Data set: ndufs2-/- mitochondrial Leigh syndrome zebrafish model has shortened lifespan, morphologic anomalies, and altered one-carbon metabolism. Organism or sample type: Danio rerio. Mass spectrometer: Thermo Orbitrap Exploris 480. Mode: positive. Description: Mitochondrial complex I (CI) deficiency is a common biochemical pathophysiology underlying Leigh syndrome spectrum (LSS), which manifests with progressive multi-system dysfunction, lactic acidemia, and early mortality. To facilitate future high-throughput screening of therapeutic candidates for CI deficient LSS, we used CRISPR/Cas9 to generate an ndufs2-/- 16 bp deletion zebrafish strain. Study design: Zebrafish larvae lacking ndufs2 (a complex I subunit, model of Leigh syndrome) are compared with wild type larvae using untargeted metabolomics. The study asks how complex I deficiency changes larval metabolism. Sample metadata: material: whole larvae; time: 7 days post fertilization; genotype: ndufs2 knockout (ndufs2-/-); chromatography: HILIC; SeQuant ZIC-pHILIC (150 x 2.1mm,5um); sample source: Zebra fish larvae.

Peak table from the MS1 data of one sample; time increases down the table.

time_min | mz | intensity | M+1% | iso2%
12.37 | 553.132 | 1.3e5 | - | -
12.37 | 988.176 | 1.2e5 | - | -
12.37 | 331.055 | 1.1e5 | - | -
12.37 | 772.275 | 9.2e4 | - | -
12.40 | 681.103 | 1.1e6 | 19 | -
12.40 | 555.147 | 6.3e5 | 23 | -
12.40 | 171.113 | 5.8e5 | - | -
12.40 | 660.174 | 5.1e5 | 26 | -
12.40 | 176.035 | 4.2e5 | - | -
12.40 | 166.050 | 4.0e5 | - | -
12.40 | 406.057 | 4.0e5 | - | -
12.40 | 888.073 | 3.9e5 | - | -
12.40 | 222.040 | 3.5e5 | - | -
12.40 | 147.077 | 3.2e5 | - | -
12.40 | 156.029 | 2.8e5 | - | -
12.40 | 1134.886 | 2.3e5 | - | -
12.40 | 84.044 | 2.3e5 | - | -
12.40 | 152.034 | 1.9e5 | - | -
12.40 | 383.130 | 1.9e5 | - | -
12.40 | 180.087 | 1.6e5 | - | -
12.40 | 310.202 | 1.5e5 | - | -
12.40 | 1024.157 | 1.4e5 | - | -
12.40 | 174.040 | 1.3e5 | - | -
12.40 | 144.066 | 1.2e5 | - | -
12.40 | 353.120 | 1.1e5 | - | -
12.40 | 138.019 | 1.1e5 | - | -
12.40 | 387.062 | 1.1e5 | - | -
12.40 | 438.011 | 1.1e5 | - | -
12.40 | 80.520 | 1.1e5 | - | -
12.40 | 188.092 | 1.0e5 | - | -
12.40 | 226.035 | 9.7e4 | - | -
12.40 | 403.084 | 9.3e4 | - | -
12.40 | 172.097 | 8.8e4 | - | -
12.42 | 246.182 | 1.7e6 | 11 | -
12.42 | 171.149 | 1.4e6 | - | -
12.42 | 687.111 | 1.3e6 | 23 | 6
12.42 | 703.085 | 7.6e5 | 30 | -
12.42 | 210.080 | 7.5e5 | - | -
12.42 | 250.051 | 5.6e5 | - | -
12.42 | 234.078 | 5.5e5 | - | -
12.42 | 1049.449 | 3.7e5 | - | -
12.42 | 962.413 | 3.2e5 | - | -
12.42 | 268.046 | 2.5e5 | - | -
12.42 | 1049.630 | 2.1e5 | - | -
12.42 | 405.073 | 2.0e5 | - | -
12.42 | 308.092 | 1.7e5 | - | -
12.42 | 345.088 | 1.5e5 | - | -
12.42 | 385.074 | 1.5e5 | - | -
12.42 | 571.121 | 1.2e5 | - | -
12.42 | 1031.987 | 1.1e5 | - | -
12.42 | 226.776 | 9.4e4 | - | -
12.42 | 198.160 | 9.1e4 | - | -
12.45 | 813.211 | 4.9e5 | 39 | -
12.45 | 131.082 | 4.8e5 | - | -
12.45 | 1008.182 | 2.7e5 | 38 | -
12.45 | 322.086 | 2.3e5 | - | -
12.45 | 665.117 | 2.0e5 | - | -
12.45 | 226.181 | 1.9e5 | - | -
12.45 | 397.989 | 1.9e5 | - | -
12.45 | 1030.165 | 1.9e5 | 61 | -
12.45 | 126.970 | 1.6e5 | - | -
12.45 | 493.145 | 1.5e5 | - | -
12.45 | 1031.715 | 1.4e5 | - | -
12.45 | 248.036 | 1.4e5 | - | -
12.45 | 719.059 | 1.4e5 | - | -
12.45 | 888.304 | 1.4e5 | - | -
12.45 | 194.103 | 1.0e5 | - | -
12.45 | 584.357 | 9.4e4 | - | -
12.47 | 962.246 | 2.8e5 | - | -
12.47 | 961.828 | 2.3e5 | 123 | -
12.47 | 1154.394 | 2.2e5 | - | -
12.47 | 888.150 | 1.9e5 | - | -
12.47 | 961.745 | 1.7e5 | 151 | -
12.47 | 1135.086 | 1.4e5 | - | -
12.47 | 851.167 | 9.9e4 | - | -
12.49 | 1154.193 | 2.9e5 | - | -
12.49 | 1049.814 | 1.0e5 | - | -
12.52 | 492.141 | 7.3e5 | - | -
12.52 | 184.074 | 4.3e5 | - | -
12.52 | 961.911 | 3.6e5 | - | -
12.52 | 835.193 | 3.4e5 | 23 | -
12.52 | 760.586 | 3.1e5 | 46 | -
12.52 | 1049.723 | 2.8e5 | - | -
12.52 | 887.996 | 2.7e5 | - | -
12.52 | 1154.091 | 2.7e5 | - | -
12.52 | 1154.293 | 2.5e5 | - | -
12.52 | 490.153 | 1.7e5 | - | -
12.52 | 959.317 | 1.7e5 | - | -
12.52 | 207.160 | 1.3e5 | - | -
12.52 | 184.063 | 1.2e5 | - | -
12.52 | 159.077 | 1.1e5 | - | -
12.52 | 811.223 | 1.0e5 | - | -
12.52 | 726.071 | 8.3e4 | - | -
12.54 | 245.161 | 1.3e6 | 13 | -
12.54 | 961.995 | 5.1e5 | - | -
12.54 | 125.071 | 2.3e5 | - | -
12.54 | 239.106 | 1.5e5 | - | -
12.54 | 506.130 | 9.7e4 | - | -
12.56 | 129.102 | 1.8e6 | 7 | -
12.56 | 174.124 | 6.6e5 | - | -
